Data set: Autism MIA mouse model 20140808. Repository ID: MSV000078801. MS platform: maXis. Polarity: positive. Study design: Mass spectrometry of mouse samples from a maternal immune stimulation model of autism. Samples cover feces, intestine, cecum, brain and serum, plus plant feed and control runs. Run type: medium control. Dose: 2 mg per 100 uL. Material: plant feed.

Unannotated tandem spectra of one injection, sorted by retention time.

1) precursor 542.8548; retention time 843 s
507.496: 999; 498.486: 525; 446.860: 417; 480.490: 302
482.891: 291; 464.873: 280; 484.803: 262; 465.866: 248
507.998: 241; 389.853: 219; 517.281: 212; 163.041: 205
341.934: 205; 385.931: 201; 465.877: 198; 473.549: 198
516.268: 194; 421.514: 190; 498.994: 190; 375.889: 187
448.816: 187; 370.889: 165; 447.910: 165; 257.172: 162
376.001: 162; 414.832: 162; 420.845: 162; 498.661: 162

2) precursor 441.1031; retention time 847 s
441.101: 999; 439.239: 606; 358.372: 595; 363.310: 584
278.044: 573; 354.901: 573; 400.146: 550; 177.165: 539
367.366: 528; 230.923: 505; 300.888: 505; 405.499: 505
429.836: 494; 392.161: 483; 342.865: 471; 389.868: 471
212.234: 460; 364.911: 460; 366.901: 460; 380.054: 460
380.818: 460; 438.240: 449; 202.038: 438; 366.105: 438
398.877: 438; 427.855: 438; 306.837: 427; 340.850: 427

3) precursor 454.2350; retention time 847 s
454.234: 999; 147.043: 813; 163.035: 784; 350.866: 581
220.100: 470; 392.449: 418; 390.206: 407; 366.857: 395
446.501: 395; 368.308: 389; 404.840: 389; 377.874: 383
110.074: 354; 124.148: 354; 299.086: 349; 367.362: 349
439.498: 343; 420.939: 337; 359.875: 331; 252.925: 320
428.868: 314; 163.061: 308; 330.747: 308; 349.883: 308
382.092: 308; 306.903: 302; 310.065: 290; 414.860: 290

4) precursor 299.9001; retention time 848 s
289.107: 999; 257.250: 692; 242.914: 543; 290.108: 526
150.839: 482; 248.939: 482; 214.087: 464; 192.963: 456
241.945: 456; 276.935: 456; 239.116: 447; 181.057: 438
278.080: 430; 159.118: 421; 170.053: 421; 275.057: 412
270.939: 403; 221.895: 394; 236.904: 394; 274.009: 394
239.239: 386; 182.983: 377; 177.057: 368; 234.958: 368
230.927: 359; 208.895: 350; 239.932: 350; 258.923: 350

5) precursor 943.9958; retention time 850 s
943.991: 999; 152.060: 197; 743.689: 180; 851.116: 180
260.057: 147; 283.168: 128; 905.623: 128; 879.349: 124
488.137: 115; 861.219: 111; 866.638: 111; 782.653: 108
733.241: 105; 863.105: 105; 867.270: 105; 884.600: 105
852.091: 102; 739.751: 98; 814.118: 98; 853.095: 98
587.168: 92; 626.800: 85; 595.462: 82; 377.345: 79
707.083: 75; 707.226: 75; 417.083: 65; 896.685: 65

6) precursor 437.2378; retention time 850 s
437.236: 999; 399.851: 139; 414.872: 135; 375.893: 127
417.713: 117; 435.176: 117; 342.902: 115; 377.959: 115
378.869: 115; 331.847: 113; 363.287: 113; 392.717: 107
388.903: 103; 273.065: 101; 380.946: 99; 432.355: 99
211.027: 95; 377.986: 95; 416.855: 91; 133.068: 87
385.197: 87; 216.032: 85; 337.995: 85; 398.882: 85
404.234: 85; 418.844: 85; 235.156: 83; 321.199: 83

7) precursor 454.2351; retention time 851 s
454.232: 999; 204.099: 309; 429.073: 271; 147.044: 258
75.019: 210; 409.164: 203; 394.836: 200; 432.963: 200
357.860: 193; 149.066: 184; 342.088: 184; 374.856: 184
414.842: 180; 128.088: 174; 370.104: 174; 442.836: 171
136.046: 164; 265.053: 161; 163.038: 158; 164.984: 158
293.195: 158; 428.844: 158; 410.154: 151; 420.914: 151
140.995: 148; 164.035: 148; 336.884: 148; 359.792: 148

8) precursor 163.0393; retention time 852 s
133.979: 999; 142.986: 657; 106.964: 535; 124.975: 502
127.944: 324; 111.008: 295; 142.966: 277; 143.979: 258
115.970: 253; 137.976: 244; 151.989: 244; 107.966: 235
97.958: 225; 134.990: 220; 134.941: 216; 145.952: 211
101.955: 202; 136.938: 202; 118.969: 197; 144.976: 197
163.038: 188; 125.994: 178; 143.152: 150; 154.956: 103
156.953: 56

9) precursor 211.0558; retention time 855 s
172.966: 999; 184.959: 847; 133.980: 709; 194.916: 622
194.956: 536; 183.980: 500; 166.952: 492; 201.954: 478
142.987: 463; 157.944: 463; 143.984: 456; 163.961: 427
115.969: 405; 166.110: 405; 161.961: 398; 126.974: 391
175.956: 391; 179.124: 384; 186.952: 384; 191.015: 384
116.969: 376; 121.990: 376; 162.960: 376; 170.131: 376
125.970: 369; 168.981: 369; 161.066: 362; 174.983: 362

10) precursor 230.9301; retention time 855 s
200.949: 999; 191.942: 804; 218.045: 610; 187.910: 583
156.080: 539; 219.935: 530; 144.001: 521; 182.932: 521
177.004: 495; 194.906: 486; 190.946: 477; 197.015: 469
156.052: 460; 174.055: 442; 150.908: 433; 110.975: 424
144.959: 424; 226.053: 424; 165.094: 407; 202.947: 389
224.054: 380; 230.929: 380; 119.084: 354; 124.990: 354
204.904: 336; 217.045: 327; 98.971: 318; 191.975: 318

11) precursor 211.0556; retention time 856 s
133.980: 999; 124.976: 960; 142.984: 576; 163.967: 484
172.967: 432; 184.962: 393; 177.955: 305; 106.965: 279
135.973: 266; 132.021: 257; 200.954: 257; 175.956: 253
154.960: 231; 179.969: 231; 206.073: 222; 148.048: 218
174.948: 214; 143.948: 209; 150.949: 209; 185.931: 209
115.966: 205; 128.989: 205; 136.950: 205; 193.942: 205
152.950: 196; 95.086: 192; 125.937: 192; 157.946: 192

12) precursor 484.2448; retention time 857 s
484.239: 999; 392.835: 960; 410.839: 941; 446.868: 708
456.824: 689; 220.105: 659; 464.878: 621; 330.874: 611
311.822: 562; 411.832: 543; 428.440: 534; 322.207: 514
419.838: 485; 149.059: 475; 440.825: 475; 244.980: 446
435.504: 446; 481.437: 446; 400.460: 437; 427.238: 427
338.218: 417; 368.885: 417; 428.858: 407; 368.369: 398
482.184: 398; 464.161: 388; 399.860: 378; 314.855: 369

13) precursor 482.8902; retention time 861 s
481.257: 999; 398.826: 799; 444.834: 658; 389.264: 533
378.853: 500; 454.471: 500; 387.923: 475; 446.863: 466
377.944: 458; 425.325: 450; 467.212: 441; 439.473: 433
426.852: 416; 361.871: 408; 406.192: 408; 206.084: 391
332.250: 375; 374.830: 375; 296.868: 350; 163.056: 333
352.795: 333; 399.362: 333; 413.330: 325; 427.115: 325
481.127: 325; 148.108: 316; 212.101: 316; 227.161: 316

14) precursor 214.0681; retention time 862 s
200.943: 999; 144.081: 995; 133.979: 662; 134.974: 505
142.983: 485; 124.974: 449; 214.068: 437; 115.966: 421
163.963: 377; 198.955: 357; 203.035: 341; 201.965: 285
134.943: 269; 184.065: 265; 193.051: 257; 170.964: 245
173.932: 237; 188.978: 233; 178.997: 229; 116.906: 221
191.940: 221; 201.073: 221; 155.067: 217; 192.933: 217
196.179: 217; 106.960: 213; 172.964: 213; 127.944: 209

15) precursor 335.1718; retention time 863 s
276.912: 999; 312.931: 493; 215.886: 426; 117.037: 420
138.952: 414; 316.235: 408; 304.233: 378; 233.904: 353
254.138: 353; 316.910: 347; 319.899: 335; 297.907: 323
317.936: 323; 292.906: 317; 220.874: 311; 286.909: 305
277.928: 299; 299.905: 299; 173.112: 292; 269.925: 286
287.043: 286; 306.900: 286; 266.070: 280; 288.913: 280
143.998: 268; 264.888: 262; 267.877: 250; 287.199: 250

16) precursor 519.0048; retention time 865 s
498.495: 999; 507.493: 743; 207.139: 552; 49.998: 505
442.983: 354; 404.991: 349; 487.795: 349; 363.386: 331
508.947: 325; 224.057: 314; 453.171: 308; 460.829: 308
442.480: 296; 478.426: 296; 413.339: 285; 498.997: 273
461.807: 261; 370.878: 256; 433.949: 256; 489.875: 256
121.098: 250; 202.120: 250; 285.089: 250; 329.009: 250
169.193: 244; 172.072: 244; 415.987: 244; 494.251: 238

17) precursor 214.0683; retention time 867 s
133.979: 999; 142.984: 418; 193.002: 332; 184.973: 254
195.094: 250; 182.959: 233; 184.037: 225; 200.945: 225
97.941: 221; 123.038: 221; 164.020: 221; 210.970: 221
183.083: 217; 134.941: 213; 173.931: 213; 189.947: 213
106.962: 209; 169.092: 209; 202.941: 209; 173.154: 201
143.967: 197; 164.066: 188; 138.156: 184; 184.996: 184
191.942: 184; 115.971: 180; 183.937: 180; 116.969: 172

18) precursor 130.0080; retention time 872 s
117.939: 999; 116.928: 485; 55.044: 411

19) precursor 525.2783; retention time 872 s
525.283: 999; 479.837: 403; 498.861: 397; 153.100: 363
477.183: 346; 266.085: 335; 348.965: 335; 456.921: 335
500.465: 312; 155.116: 307; 475.963: 307; 375.427: 301
332.855: 295; 449.849: 295; 469.989: 295; 265.085: 290
446.855: 290; 110.103: 284; 237.078: 284; 293.080: 278
425.357: 278; 393.821: 272; 514.187: 272; 522.810: 267
169.136: 261; 262.082: 250; 474.833: 250; 480.988: 250

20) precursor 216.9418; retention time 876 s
147.043: 999; 204.108: 940; 200.949: 705; 119.046: 661
202.944: 470; 191.937: 419; 215.089: 411; 186.944: 397
173.924: 360; 200.922: 360; 205.038: 353; 158.929: 345
91.049: 323; 171.913: 323; 164.923: 316; 196.932: 316
215.127: 316; 178.000: 301; 192.944: 301; 136.974: 294
113.962: 287; 119.061: 287; 174.959: 287; 92.054: 279
188.970: 272; 175.942: 257; 136.936: 242; 194.908: 228

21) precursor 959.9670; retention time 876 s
959.964: 999; 271.074: 236; 848.090: 184; 453.137: 171
567.044: 171; 868.103: 159; 709.280: 150; 372.139: 146
948.772: 141; 361.164: 133; 957.332: 133; 767.680: 129
854.124: 129; 857.150: 124; 922.044: 120; 837.316: 116
769.803: 107; 779.224: 107; 932.024: 94; 781.124: 81
946.287: 81; 956.495: 73; 811.606: 51

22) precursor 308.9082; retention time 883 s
98.975: 999; 269.914: 636; 267.929: 616; 275.047: 605
268.082: 565; 84.954: 545; 234.997: 545; 258.910: 535
302.933: 515; 246.864: 504; 121.984: 494; 299.916: 494
122.959: 484; 274.088: 484; 158.995: 474; 219.923: 474
286.950: 464; 286.928: 454; 132.056: 444; 236.950: 444
247.887: 444; 289.080: 444; 307.276: 444; 241.898: 434
253.014: 434; 277.967: 434; 219.024: 424; 290.894: 424

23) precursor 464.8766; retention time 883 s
234.114: 999; 147.043: 959; 368.882: 686; 464.873: 616
281.100: 565; 463.179: 565; 417.863: 555; 435.122: 555
112.989: 545; 227.026: 535; 264.063: 535; 420.164: 535
299.909: 525; 339.049: 525; 129.153: 504; 145.029: 504
332.979: 504; 412.845: 504; 423.129: 504; 440.148: 504
381.377: 494; 294.925: 484; 308.906: 484; 126.090: 474
351.861: 474; 291.916: 464; 330.407: 464; 203.117: 454

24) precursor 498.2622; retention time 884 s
177.058: 999; 498.255: 836; 248.128: 398; 461.935: 392
488.814: 311; 495.260: 296; 289.113: 290; 352.884: 280
448.828: 280; 430.319: 275; 213.127: 270; 236.117: 270
420.838: 270; 311.300: 265; 393.328: 265; 422.789: 260
392.102: 255; 496.191: 245; 294.952: 235; 400.910: 235
408.299: 235; 433.841: 235; 323.212: 229; 360.072: 224
280.114: 219; 280.907: 219; 355.114: 219; 415.233: 219

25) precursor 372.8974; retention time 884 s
354.881: 999; 355.886: 613; 336.880: 316; 311.190: 306
216.041: 292; 321.209: 264; 283.001: 259; 318.863: 250
341.400: 236; 236.934: 221; 297.890: 221; 319.006: 221
348.378: 221; 354.946: 221; 226.939: 212; 328.371: 212
371.357: 212; 81.059: 207; 336.753: 207; 356.889: 207
147.040: 203; 350.866: 203; 120.093: 198; 179.066: 198
332.895: 193; 289.915: 189; 113.021: 184; 337.878: 184

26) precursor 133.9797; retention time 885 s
133.979: 999; 124.974: 488; 116.931: 460; 97.958: 363
56.983: 318; 106.965: 301; 107.048: 278; 79.021: 272
131.002: 227; 117.009: 170; 116.992: 125; 104.097: 119
66.945: 51

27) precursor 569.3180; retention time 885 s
569.316: 999; 549.972: 227; 428.864: 172; 515.875: 172
526.491: 172; 456.012: 157; 396.866: 154; 503.402: 145
78.052: 141; 329.890: 141; 510.832: 141; 468.119: 138
488.796: 138; 514.467: 138; 339.338: 132; 560.540: 132
474.818: 129; 265.075: 126; 151.042: 123; 450.845: 123
566.305: 120; 538.871: 117; 389.063: 111; 566.759: 111
376.831: 105; 436.829: 105; 444.855: 105; 566.224: 105

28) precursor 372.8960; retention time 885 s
354.885: 999; 372.901: 714; 318.864: 450; 239.070: 390
355.882: 351; 338.869: 340; 321.387: 329; 336.875: 329
335.375: 296; 355.855: 291; 136.948: 285; 264.852: 285
310.874: 285; 356.887: 285; 244.081: 280; 239.935: 274
323.287: 274; 278.196: 258; 294.194: 252; 320.856: 252
301.899: 247; 320.992: 247; 359.868: 247; 209.033: 241
271.237: 241; 330.009: 241; 110.971: 230; 371.154: 230

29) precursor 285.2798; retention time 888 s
269.920: 999; 215.057: 639; 260.911: 544; 285.280: 537
174.961: 401; 201.177: 394; 239.938: 360; 220.933: 353
188.912: 347; 244.945: 347; 261.059: 347; 213.034: 333
234.985: 326; 206.924: 320; 224.891: 320; 248.059: 320
261.911: 320; 194.084: 313; 251.907: 313; 273.900: 313
198.929: 306; 215.877: 306; 220.020: 306; 232.964: 299
112.059: 292; 120.962: 292; 246.907: 292; 226.945: 285

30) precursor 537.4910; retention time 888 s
498.494: 999; 482.472: 739; 423.080: 624; 523.779: 614
145.062: 603; 280.943: 583; 432.843: 572; 333.847: 562
344.066: 552; 431.764: 552; 175.040: 510; 518.897: 510
109.103: 479; 503.522: 479; 418.787: 468; 508.807: 468
506.544: 458; 509.992: 458; 434.173: 448; 147.113: 437
229.918: 437; 319.127: 437; 499.007: 437; 511.520: 437
535.202: 437; 506.830: 427; 518.992: 427; 523.474: 427

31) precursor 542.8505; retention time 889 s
507.496: 999; 498.492: 804; 508.015: 493; 498.985: 426
489.491: 402; 479.083: 396; 428.857: 384; 431.764: 384
516.521: 378; 219.051: 372; 207.062: 366; 512.002: 353
540.275: 341; 412.865: 329; 480.487: 323; 416.076: 305
453.501: 305; 519.577: 299; 271.074: 292; 429.887: 292
495.056: 292; 393.845: 286; 417.937: 286; 521.029: 286
464.876: 280; 395.279: 268; 464.919: 268; 465.867: 268

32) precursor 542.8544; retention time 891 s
498.490: 999; 507.497: 893; 498.989: 340; 368.882: 331
295.024: 323; 446.886: 274; 464.878: 270; 448.079: 261
465.877: 261; 482.240: 261; 329.879: 248; 501.837: 234
528.510: 234; 254.056: 225; 311.306: 221; 451.487: 221
95.084: 217; 385.353: 217; 429.863: 212; 285.277: 208
324.884: 203; 443.346: 203; 519.001: 199; 431.115: 195
446.821: 195; 494.830: 195; 469.295: 190; 506.830: 190

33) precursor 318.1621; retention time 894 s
318.167: 999; 180.952: 413; 304.920: 330; 196.956: 303
222.900: 303; 269.912: 303; 272.247: 303; 202.978: 293
260.911: 293; 303.980: 288; 198.959: 282; 152.952: 272
233.940: 256; 253.061: 256; 253.948: 251; 277.079: 251
186.914: 241; 248.940: 235; 300.926: 235; 299.100: 225
164.926: 214; 223.929: 214; 255.138: 214; 305.372: 214
257.246: 209; 270.884: 209; 225.225: 183; 271.919: 183

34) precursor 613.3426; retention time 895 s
613.343: 999; 305.713: 234; 529.068: 211; 577.707: 211
219.210: 185; 563.747: 185; 500.292: 181; 564.692: 173
477.022: 170; 605.448: 162; 256.943: 158; 269.073: 155
485.828: 155; 135.025: 151; 461.161: 147; 493.120: 147
552.905: 147; 581.178: 147; 600.735: 143; 611.154: 128
524.039: 121; 308.899: 117; 552.110: 117; 372.945: 113
412.086: 109; 564.782: 109; 580.056: 109; 610.313: 109

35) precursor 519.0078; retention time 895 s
498.488: 999; 507.496: 464; 489.498: 351; 331.072: 335
350.884: 319; 466.842: 313; 374.918: 286; 377.089: 286
499.482: 286; 391.850: 281; 416.807: 281; 448.319: 281
395.480: 275; 499.001: 265; 265.143: 259; 495.937: 259
321.127: 254; 460.500: 254; 319.241: 248; 207.065: 243
425.099: 243; 479.175: 238; 508.005: 238; 415.675: 227
431.954: 227; 449.313: 227; 469.993: 227; 508.726: 227

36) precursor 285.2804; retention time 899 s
269.920: 999; 261.918: 774; 190.065: 508; 234.948: 500
167.037: 467; 178.040: 459; 215.885: 459; 270.920: 459
159.151: 451; 196.231: 443; 260.914: 443; 102.092: 435
218.956: 435; 233.220: 435; 258.107: 435; 224.894: 427
249.939: 427; 171.962: 419; 197.943: 419; 251.851: 419
267.952: 403; 174.026: 395; 196.937: 395; 179.047: 387
135.117: 379; 200.954: 379; 251.909: 370; 263.924: 370

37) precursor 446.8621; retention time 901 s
285.074: 999; 431.859: 344; 197.057: 322; 438.198: 322
221.986: 294; 359.875: 289; 196.951: 283; 429.407: 283
346.868: 278; 396.877: 278; 303.928: 272; 362.340: 266
428.852: 261; 192.074: 244; 310.885: 244; 368.869: 244
289.177: 239; 405.855: 239; 410.832: 233; 295.830: 228
355.047: 228; 271.060: 222; 285.119: 222; 367.370: 222
429.341: 222; 430.880: 222; 286.075: 216; 157.147: 211

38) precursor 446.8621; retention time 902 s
285.074: 999; 286.079: 289; 428.845: 207; 306.332: 188
427.081: 161; 435.960: 155; 358.089: 152; 434.823: 152
270.050: 150; 369.863: 150; 396.034: 139; 300.929: 136
287.063: 133; 389.455: 131; 352.843: 128; 420.836: 128
303.893: 125; 341.849: 122; 406.135: 120; 237.084: 117
379.840: 117; 446.861: 117; 352.884: 114; 262.916: 112
271.057: 109; 401.248: 109; 411.359: 109; 271.915: 106

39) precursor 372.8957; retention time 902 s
318.867: 999; 354.887: 999; 336.872: 838; 344.213: 698
257.067: 666; 249.942: 655; 355.886: 655; 262.865: 634
339.888: 623; 334.915: 612; 335.873: 601; 268.079: 591
323.906: 580; 338.898: 580; 346.964: 580; 303.238: 569
319.863: 559; 97.027: 548; 338.861: 548; 352.866: 548
334.872: 526; 204.184: 494; 263.878: 494; 147.006: 483
356.881: 483; 230.929: 473; 236.906: 473; 346.866: 473

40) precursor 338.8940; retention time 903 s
299.903: 999; 260.805: 619; 331.213: 529; 272.884: 519
295.194: 509; 177.014: 490; 318.903: 490; 327.135: 490
297.921: 480; 193.086: 470; 310.912: 470; 318.871: 470
147.047: 450; 191.072: 450; 279.920: 440; 308.907: 440
315.079: 440; 323.229: 440; 314.387: 420; 336.245: 420
313.922: 410; 320.874: 410; 181.118: 400; 317.193: 400
232.995: 390; 300.917: 390; 319.088: 390; 226.047: 380

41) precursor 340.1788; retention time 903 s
340.177: 999; 332.938: 569; 323.208: 472; 314.938: 458
241.917: 381; 288.893: 375; 147.044: 368; 308.904: 368
329.893: 368; 271.876: 361; 304.929: 347; 178.040: 340
269.919: 340; 299.895: 340; 313.200: 340; 230.929: 333
321.102: 326; 299.051: 319; 181.046: 312; 216.047: 312
309.060: 312; 322.401: 312; 296.231: 305; 294.921: 291
162.987: 284; 203.080: 284; 246.907: 284; 127.050: 278

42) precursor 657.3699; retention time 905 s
657.363: 999; 466.331: 300; 599.424: 287; 619.382: 287
500.794: 281; 549.095: 281; 326.140: 275; 542.765: 269
582.372: 262; 348.140: 256; 532.197: 256; 622.192: 256
639.315: 256; 268.874: 244; 419.177: 244; 514.827: 244
240.962: 237; 286.077: 237; 535.814: 237; 366.813: 231
508.726: 231; 245.073: 225; 530.271: 219; 599.287: 212
633.079: 212; 499.189: 206; 561.077: 206; 631.744: 206

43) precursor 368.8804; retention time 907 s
206.113: 999; 319.379: 968; 366.118: 952; 188.980: 937
297.893: 921; 367.137: 921; 299.908: 874; 322.069: 843
351.380: 796; 161.099: 780; 273.897: 780; 298.893: 780
312.862: 780; 105.065: 765; 147.118: 765; 364.186: 765
122.105: 718; 230.920: 718; 284.944: 718; 359.249: 718
272.930: 703; 316.907: 703; 150.871: 687; 236.130: 687
313.112: 687; 348.162: 671; 326.898: 656; 330.916: 640

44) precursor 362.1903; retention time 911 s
362.190: 999; 329.885: 445; 337.385: 424; 269.932: 397
270.920: 376; 290.905: 376; 254.919: 370; 355.066: 370
244.865: 356; 356.052: 356; 170.043: 349; 296.865: 349
282.108: 342; 339.387: 342; 301.889: 329; 331.387: 329
282.917: 322; 297.866: 322; 350.386: 322; 212.910: 315
229.077: 315; 327.867: 315; 289.888: 308; 337.882: 308
346.839: 308; 264.914: 301; 284.915: 301; 308.903: 301

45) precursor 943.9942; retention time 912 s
943.992: 999; 182.084: 270; 699.704: 260; 745.193: 260
883.247: 245; 850.618: 239; 688.381: 224; 240.092: 208
47.930: 203; 207.056: 198; 211.088: 198; 755.200: 187
389.115: 182; 794.652: 182; 855.276: 166; 869.675: 161
833.890: 156; 616.027: 151; 925.599: 151; 772.195: 140
792.680: 140; 701.215: 135; 895.002: 135; 611.553: 130
926.598: 125; 728.671: 120; 912.641: 109; 912.683: 109

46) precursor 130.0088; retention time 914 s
118.984: 999; 127.483: 916; 124.627: 749; 85.048: 333

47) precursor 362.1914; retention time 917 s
362.196: 999; 339.910: 362; 154.966: 352; 321.388: 347
322.722: 310; 330.866: 305; 340.892: 305; 330.899: 300
316.075: 285; 328.252: 285; 328.897: 285; 331.887: 285
346.881: 285; 357.119: 280; 279.033: 274; 303.349: 274
335.867: 274; 357.363: 274; 282.078: 269; 300.895: 269
324.898: 269; 329.877: 269; 203.060: 264; 301.184: 264
336.903: 264; 169.095: 259; 345.233: 259; 280.937: 254

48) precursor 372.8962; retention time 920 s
354.883: 999; 372.892: 900; 309.914: 489; 335.032: 425
240.897: 390; 366.878: 369; 261.927: 361; 299.912: 361
334.847: 361; 352.388: 361; 133.082: 354; 166.093: 354
318.853: 347; 161.059: 340; 257.728: 340; 339.401: 340
355.888: 340; 336.872: 333; 145.072: 319; 331.351: 319
347.217: 319; 353.127: 319; 269.926: 298; 177.149: 290
234.997: 290; 328.202: 290; 336.968: 290; 250.927: 283

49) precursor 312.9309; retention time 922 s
276.908: 999; 294.921: 748; 312.929: 675; 296.919: 497
260.916: 465; 299.899: 297; 244.059: 283; 263.886: 274
281.881: 269; 303.110: 265; 216.904: 260; 295.246: 251
235.085: 246; 94.016: 237; 194.907: 237; 310.986: 233
226.130: 228; 232.919: 228; 241.892: 224; 174.029: 219
235.034: 219; 270.916: 214; 292.902: 214; 305.149: 214
89.869: 210; 163.023: 210; 231.910: 210; 259.896: 210

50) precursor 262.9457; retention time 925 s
262.949: 999; 230.928: 938; 234.947: 541; 167.907: 473
133.956: 465; 196.918: 427; 216.091: 427; 155.814: 412
219.057: 412; 261.138: 412; 218.939: 404; 102.978: 389
183.988: 389; 194.106: 389; 235.834: 389; 228.933: 381
161.051: 374; 203.154: 374; 105.143: 366; 182.992: 366
244.934: 366; 198.931: 359; 236.904: 328; 261.072: 328
106.063: 297; 152.056: 290; 170.965: 290; 207.096: 290

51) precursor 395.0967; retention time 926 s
395.099: 999; 354.890: 727; 377.899: 639; 375.859: 496
98.975: 449; 302.858: 435; 336.882: 415; 252.164: 408
214.926: 401; 144.074: 387; 174.024: 380; 273.851: 380
374.853: 374; 384.866: 367; 359.886: 360; 145.023: 353
358.089: 353; 282.854: 347; 306.900: 347; 366.913: 347
301.906: 340; 121.990: 333; 143.088: 326; 338.899: 326
155.018: 320; 233.074: 313; 259.122: 313; 252.056: 306
